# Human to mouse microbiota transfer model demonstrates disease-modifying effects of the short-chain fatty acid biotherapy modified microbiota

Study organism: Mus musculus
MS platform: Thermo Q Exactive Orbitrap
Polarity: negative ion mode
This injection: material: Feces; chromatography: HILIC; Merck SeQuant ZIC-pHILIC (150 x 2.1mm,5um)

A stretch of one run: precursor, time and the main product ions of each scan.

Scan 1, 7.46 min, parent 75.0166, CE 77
Major, >25%: 75.0085 | Minor, <25%: 75.4760

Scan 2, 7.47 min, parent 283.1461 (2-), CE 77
Major, >25%: 79.9571, 95.9522, 96.9600, 283.1460, 437.2361 | Minor, <25%: 80.9651, 81.9530, 98.9556, 281.1306, 284.6477, 287.0957, 303.1270, 423.2179, 435.2213, 436.2249, 438.2396, 439.2368, 489.2665, 505.2535, 506.2704, 507.2747, 549.2864

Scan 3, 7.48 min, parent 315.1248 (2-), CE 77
Major, >25%: 79.9572, 96.9600, 241.1231, 301.1121, 316.6354 | Minor, <25%: 59.0135, 61.9880, 80.9651, 92.0646, 95.9522, 109.0296, 121.0293, 123.0454, 130.0872, 146.0615, 149.0604, 183.0926, 285.1126, 300.0275, 301.6140, 315.1244, 536.3027

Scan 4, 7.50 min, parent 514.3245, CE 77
Major, >25%: 61.9880, 79.9572 | Minor, <25%: 80.9650, 81.0344, 83.0501, 106.9807, 124.0073, 225.1612, 433.3180, 451.3286, 452.3303

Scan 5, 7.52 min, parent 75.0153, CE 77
Major, >25%: 50.8443, 53.9356, 64.0844

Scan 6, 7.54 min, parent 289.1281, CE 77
Major, >25%: 79.9572, 80.9650, 95.9522, 96.9600 | Minor, <25%: 61.9880, 81.9529, 85.0293, 94.0298, 98.9559, 106.9807, 124.0072, 124.0402, 252.1278, 253.1355, 258.1277, 259.1355, 267.1328, 275.1300, 281.1308

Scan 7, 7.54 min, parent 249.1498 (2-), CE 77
Major, >25%: 249.1494, 371.2588, 437.3058 | Minor, <25%: 79.9572, 80.9650, 96.9600, 164.0719, 174.0558, 237.1489, 240.1444, 240.6469, 241.1515, 250.6583, 261.1494, 262.1535, 263.1646, 353.2480, 372.2620, 393.3162, 438.3091, 439.3196, 453.3017

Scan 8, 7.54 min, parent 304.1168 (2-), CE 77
Major, >25%: 96.9599 | Minor, <25%: 79.9572, 80.9650, 95.9522, 304.1168, 305.6261, 511.2730, 513.2884, 514.2913

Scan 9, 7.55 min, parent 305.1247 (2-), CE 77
Major, >25%: 96.9600, 305.1246 | Minor, <25%: 79.9572, 95.9522, 98.9558, 513.2887, 514.2915

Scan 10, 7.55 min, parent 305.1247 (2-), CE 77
Major, >25%: 96.9600 | Minor, <25%: 79.9572, 95.9522, 98.9558, 305.1247, 513.2887, 514.2922

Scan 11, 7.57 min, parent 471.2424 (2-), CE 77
Major, >25%: 79.9572, 96.9600, 471.2432 | Minor, <25%: 71.0136, 72.9928, 73.0292, 75.0085, 78.9588, 80.9650, 83.0138, 85.0294, 87.0086, 89.0244, 98.9558, 99.0086, 101.0243, 113.0243, 114.0559, 124.0077, 130.0873, 131.0351, 305.1243

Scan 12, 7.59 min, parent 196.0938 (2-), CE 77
Major, >25%: 79.9571, 80.9650 | Minor, <25%: 66.0346, 78.9588, 81.9529, 82.9608, 94.0297, 96.9600, 124.0405, 135.0451, 151.0399, 179.0349, 211.1339

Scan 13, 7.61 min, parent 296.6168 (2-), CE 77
Major, >25%: 79.9571, 96.9600, 296.6168 | Minor, <25%: 80.9650, 81.9530, 95.9521, 98.9558, 106.9807, 124.0072, 496.2736, 497.2768, 498.2750

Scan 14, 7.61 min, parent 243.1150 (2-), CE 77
Major, >25%: 79.9572, 96.9600, 243.1146 | Minor, <25%: 80.9650, 95.9522, 98.9558, 343.1222, 345.1375, 346.1409, 389.2695

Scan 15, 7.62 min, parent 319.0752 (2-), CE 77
Major, >25%: 59.0135, 79.9572, 80.9650, 85.0294, 96.9600, 111.0087, 121.0294, 123.0452, 151.0400, 153.0557, 158.0821, 182.0219, 197.0454, 225.0767 | Minor, <25%: 57.0342, 71.0136, 83.0137, 95.0138, 114.0559, 123.0087, 165.0556, 166.0634

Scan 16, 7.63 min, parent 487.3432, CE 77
Major, >25%: 96.9600 | Minor, <25%: 79.9572, 80.9650, 487.3416

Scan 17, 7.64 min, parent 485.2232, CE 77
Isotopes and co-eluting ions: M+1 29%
Major, >25%: 79.9571, 96.9600 | Minor, <25%: 59.0134, 71.0135, 74.0245, 78.9589, 80.9650, 87.0086, 94.0297, 96.0090, 98.0246, 111.0086, 114.0560, 124.0404, 128.0352, 130.0872, 146.0611, 162.0561, 297.1192, 485.2216

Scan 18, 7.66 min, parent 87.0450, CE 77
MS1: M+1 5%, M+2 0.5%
Major, >25%: 87.0450

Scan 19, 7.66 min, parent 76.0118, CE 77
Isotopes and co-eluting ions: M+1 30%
Major, >25%: 57.1871

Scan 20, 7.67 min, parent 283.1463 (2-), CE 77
Major, >25%: 79.9571, 95.9522, 283.1460, 437.2362 | Minor, <25%: 80.9651, 81.9530, 96.9599, 109.0166, 110.0247, 116.0715, 220.0614, 284.6480, 303.1269, 315.1277, 423.2218, 435.2201, 438.2397, 439.2383, 489.2659, 505.2625, 507.2766, 549.2908

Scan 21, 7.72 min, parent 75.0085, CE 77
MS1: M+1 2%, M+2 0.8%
Major, >25%: 75.0085 | Minor, <25%: 55.5555, 63.5929

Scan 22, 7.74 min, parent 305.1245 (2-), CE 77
Major, >25%: 79.9571, 96.9600, 112.0515 | Minor, <25%: 59.0134, 67.0297, 71.0135, 73.0292, 80.9649, 85.0294, 87.0085, 98.9556, 99.0449, 117.0193, 121.0292, 123.0451, 124.0071, 135.0448, 136.0530, 139.0403, 195.0666, 305.1241, 513.2888

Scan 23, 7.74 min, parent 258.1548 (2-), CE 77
Major, >25%: 59.0135, 69.0342, 71.0135, 71.0499, 72.9928, 75.0085, 79.9572, 80.9650, 85.0293, 87.0086, 88.0403, 97.0292, 107.0501, 109.0292, 113.0243, 123.0452, 125.0243, 127.0398, 249.1492, 258.1548, 437.3066, 455.3168

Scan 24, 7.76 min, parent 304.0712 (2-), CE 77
Major, >25%: 59.0135, 79.9572, 80.9650, 85.0294, 96.9600 | Minor, <25%: 71.0136, 87.0087, 89.0243, 99.0450, 111.0087, 121.0294, 123.0451, 124.0073, 125.0243, 135.0450, 136.0529, 139.0402, 153.0555, 182.0219, 195.0662, 197.0453, 513.2870

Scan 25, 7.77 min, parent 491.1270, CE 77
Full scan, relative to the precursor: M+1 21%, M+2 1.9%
Major, >25%: 78.9588 | Minor, <25%: 79.9571, 80.9649, 81.9530, 96.9601, 96.9694, 98.9558, 114.0558, 357.0883

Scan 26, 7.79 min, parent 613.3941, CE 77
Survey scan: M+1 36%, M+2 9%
Major, >25%: 79.9572, 166.0541 | Minor, <25%: 66.0345, 78.9588, 80.9650, 85.0292, 94.0296, 96.0089, 114.0557, 124.0401, 125.0243, 127.0514, 128.0351, 130.0873, 167.0573

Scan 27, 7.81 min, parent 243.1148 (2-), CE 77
Major, >25%: 79.9571, 96.9600, 243.1145 | Minor, <25%: 59.0135, 80.9652, 95.9522, 98.9555, 345.1368, 346.1403, 385.1697, 389.2686, 397.2037, 413.2011, 427.2171

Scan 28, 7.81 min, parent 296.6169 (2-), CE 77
Major, >25%: 79.9571, 96.9599, 296.6170 | Minor, <25%: 59.0133, 66.0346, 80.9650, 85.0293, 96.0454, 98.9557, 106.9807, 108.0453, 114.0558, 123.0453, 124.0072, 124.0403, 126.0559, 140.0828, 151.0396, 154.0625, 255.1342, 496.2740, 497.2780

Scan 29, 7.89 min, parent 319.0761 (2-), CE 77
Major, >25%: 59.0134, 71.0135, 79.9571, 80.9650, 85.0293, 114.0559, 123.0451, 126.0559, 151.0398, 158.0821, 225.0768 | Minor, <25%: 73.0404, 74.0245, 98.0246, 111.0086, 121.0295, 130.0871, 143.1189, 153.0557, 165.0553, 166.0634, 197.0454

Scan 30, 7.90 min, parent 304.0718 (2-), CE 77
Major, >25%: 59.0135, 79.9572, 80.9650, 85.0294, 96.9600 | Minor, <25%: 61.9880, 71.0136, 87.0087, 101.0243, 111.0088, 112.0515, 121.0295, 122.9756, 124.0073, 125.0243, 135.0454, 136.0530, 143.0348, 144.0664, 182.0222, 195.0662, 197.0456

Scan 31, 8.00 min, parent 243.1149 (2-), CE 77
Major, >25%: 59.0135, 79.9572, 80.9650, 85.0293, 96.9600, 98.0246, 109.0294, 111.0450, 123.0326, 130.0872, 150.0923, 180.1027, 225.1128, 243.1147 | Minor, <25%: 71.0136, 83.0501, 87.0085, 93.0345, 93.0457, 95.9522, 113.0244, 207.1029

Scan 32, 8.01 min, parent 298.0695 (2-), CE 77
Major, >25%: 79.9571, 85.0294, 123.0450, 151.0399, 182.0220, 197.0411, 225.0764 | Minor, <25%: 59.0134, 71.0135, 80.9650, 86.9909, 95.0138, 96.9600, 111.0085, 114.0560, 121.0294, 123.0087, 139.0512, 153.0556, 165.0555, 166.0634, 166.9983

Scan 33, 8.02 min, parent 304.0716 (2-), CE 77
Major, >25%: 59.0135, 79.9571, 80.9650, 85.0294, 96.9600 | Minor, <25%: 71.0136, 87.0086, 89.0243, 106.9807, 109.0295, 111.0087, 121.0293, 122.9756, 123.0451, 124.0072, 125.0244, 136.0529, 143.0348, 153.0556, 195.0661, 197.0453, 512.2684

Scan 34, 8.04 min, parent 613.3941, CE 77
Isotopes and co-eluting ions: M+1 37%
Major, >25%: 79.9571, 166.0541 | Minor, <25%: 80.9650, 167.0576

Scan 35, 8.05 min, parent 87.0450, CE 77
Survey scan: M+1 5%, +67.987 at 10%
Major, >25%: 87.0450 | Minor, <25%: 85.9997, 87.0087

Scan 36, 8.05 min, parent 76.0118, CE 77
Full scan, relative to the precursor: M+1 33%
Major, >25%: 53.2257

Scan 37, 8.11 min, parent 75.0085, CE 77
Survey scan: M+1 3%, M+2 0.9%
Major, >25%: 75.0085

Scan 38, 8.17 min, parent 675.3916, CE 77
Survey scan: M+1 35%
Major, >25%: 79.9572, 166.0542 | Minor, <25%: 80.9650, 167.0577

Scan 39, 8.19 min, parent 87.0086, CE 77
Major, >25%: 87.0086 | Minor, <25%: 59.0132

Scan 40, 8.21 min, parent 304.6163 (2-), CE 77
Major, >25%: 79.9571, 80.9650, 85.0293, 96.9600, 304.6144 | Minor, <25%: 59.0135, 61.9880, 71.0135, 72.9929, 87.0085, 99.0451, 101.0244, 106.9808, 113.0244, 121.0293, 124.0073, 125.0243, 136.0529, 144.0667, 153.0556, 195.0658, 512.2678

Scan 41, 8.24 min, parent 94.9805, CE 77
Major, >25%: 76.9698, 94.9805 | Minor, <25%: 59.9669, 75.9620, 77.9694

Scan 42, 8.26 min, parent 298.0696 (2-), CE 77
Major, >25%: 71.0135, 80.9650, 85.0294, 121.0295, 123.0450, 151.0399, 153.0555, 182.0219, 197.0454, 225.0766 | Minor, <25%: 59.0134, 79.9571, 83.0137, 94.0299, 95.0137, 111.0087, 114.0560, 123.0086, 130.0871, 165.0555, 166.0632, 166.9983

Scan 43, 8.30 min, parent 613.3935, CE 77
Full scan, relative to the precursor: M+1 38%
Major, >25%: 79.9572, 166.0542 | Minor, <25%: 80.9650, 167.0576

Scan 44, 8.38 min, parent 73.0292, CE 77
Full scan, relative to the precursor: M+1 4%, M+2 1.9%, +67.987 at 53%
Major, >25%: 73.0292 | Minor, <25%: 72.9930

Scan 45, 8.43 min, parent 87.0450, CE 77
Major, >25%: 87.0450 | Minor, <25%: 59.0134

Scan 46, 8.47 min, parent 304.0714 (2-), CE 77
Major, >25%: 59.0135, 71.0135, 79.9571, 80.9650, 85.0293, 87.0086, 96.9600, 125.0243, 144.0665, 195.0662 | Minor, <25%: 61.9880, 72.9928, 73.0292, 89.0242, 99.0450, 101.0243, 113.0245, 121.0294, 136.0527, 143.0349, 177.0670, 512.2686

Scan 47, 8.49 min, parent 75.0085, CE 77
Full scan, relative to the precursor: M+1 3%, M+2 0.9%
Major, >25%: 75.0085 | Minor, <25%: 53.8060, 67.0674

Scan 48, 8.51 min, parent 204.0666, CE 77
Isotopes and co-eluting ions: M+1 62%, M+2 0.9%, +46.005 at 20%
Major, >25%: 59.0135, 72.9929, 73.0292, 79.9571, 80.9650, 85.0294, 87.0087, 87.0450, 101.0242, 103.0400, 116.0505, 128.0506, 130.0662, 142.0662, 158.0610, 186.0561, 204.0662 | Minor, <25%: 57.0342, 69.0342, 71.0135, 81.0344, 97.0657

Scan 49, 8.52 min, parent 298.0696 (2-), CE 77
Major, >25%: 71.0136, 80.9650, 85.0294, 94.0297, 123.0450, 151.0399, 182.0218, 197.0454, 225.0767 | Minor, <25%: 59.0135, 79.9572, 95.0138, 111.0087, 114.0560, 121.0293, 123.0087, 130.0870, 153.0556, 164.0830, 165.0553, 166.0633, 254.1147

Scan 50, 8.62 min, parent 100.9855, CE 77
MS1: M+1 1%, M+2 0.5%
Major, >25%: 56.9954, 60.9927 | Minor, <25%: 73.0293, 100.9855

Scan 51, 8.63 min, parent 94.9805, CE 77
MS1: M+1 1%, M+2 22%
Major, >25%: 76.9698, 94.9805 | Minor, <25%: 59.9669, 75.9620, 77.9694

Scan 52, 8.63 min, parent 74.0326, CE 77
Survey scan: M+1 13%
Major, >25%: 73.0292 | Minor, <25%: 74.0326

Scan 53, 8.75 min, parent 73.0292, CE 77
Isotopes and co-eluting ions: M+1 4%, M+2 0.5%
Major, >25%: 73.0292

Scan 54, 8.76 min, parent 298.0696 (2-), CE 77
Major, >25%: 59.0135, 71.0136, 85.0294, 123.0451, 151.0399, 225.0768 | Minor, <25%: 72.9928, 79.9571, 80.9651, 95.0138, 111.0087, 114.0560, 121.0295, 122.0611, 123.0089, 153.0557, 164.0831, 165.0554, 166.0631, 182.0220, 197.0456, 208.0725

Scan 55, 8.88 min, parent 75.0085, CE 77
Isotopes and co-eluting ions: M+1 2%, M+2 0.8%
Major, >25%: 75.0085 | Minor, <25%: 56.8920

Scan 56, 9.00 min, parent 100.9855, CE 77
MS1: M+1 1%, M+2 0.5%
Major, >25%: 56.9954, 60.9927 | Minor, <25%: 100.9856

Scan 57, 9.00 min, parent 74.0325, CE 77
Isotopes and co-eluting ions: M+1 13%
Major, >25%: 73.0292 | Minor, <25%: 74.0326

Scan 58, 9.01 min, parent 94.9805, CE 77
Major, >25%: 76.9698, 94.9805 | Minor, <25%: 59.9669, 75.9620, 77.9694

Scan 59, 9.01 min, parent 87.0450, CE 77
Major, >25%: 87.0451 | Minor, <25%: 59.0134

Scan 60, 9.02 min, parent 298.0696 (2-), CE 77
Major, >25%: 71.0135, 79.9572, 85.0294, 123.0451, 151.0399, 208.0729, 225.0768 | Minor, <25%: 59.0135, 72.9928, 80.9651, 95.0250, 96.9601, 111.0087, 114.0559, 121.0294, 123.0087, 153.0557, 164.0830, 165.0555, 166.0633, 182.0222, 197.0453

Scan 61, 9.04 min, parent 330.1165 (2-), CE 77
Major, >25%: 79.9572, 96.9600, 290.1359, 290.6376, 519.2789 | Minor, <25%: 59.0135, 71.0136, 73.0293, 80.9650, 85.0294, 87.0087, 94.0298, 95.9522, 99.0450, 130.0872, 162.0558, 188.0718, 281.1310, 291.1374, 330.1150, 343.1224, 520.2801

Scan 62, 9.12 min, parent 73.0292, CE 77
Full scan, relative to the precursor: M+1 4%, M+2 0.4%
Major, >25%: 73.0292

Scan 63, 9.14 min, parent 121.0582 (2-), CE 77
Major, >25%: 59.0134, 71.0136, 93.0343, 93.0456, 94.0299, 141.0922, 171.1025, 199.1342 | Minor, <25%: 59.9850, 63.6820, 65.4851, 66.0345, 73.0291, 74.5817, 78.7260, 79.9393, 82.6896, 103.8979, 107.0377, 108.5898, 127.0763, 185.1183
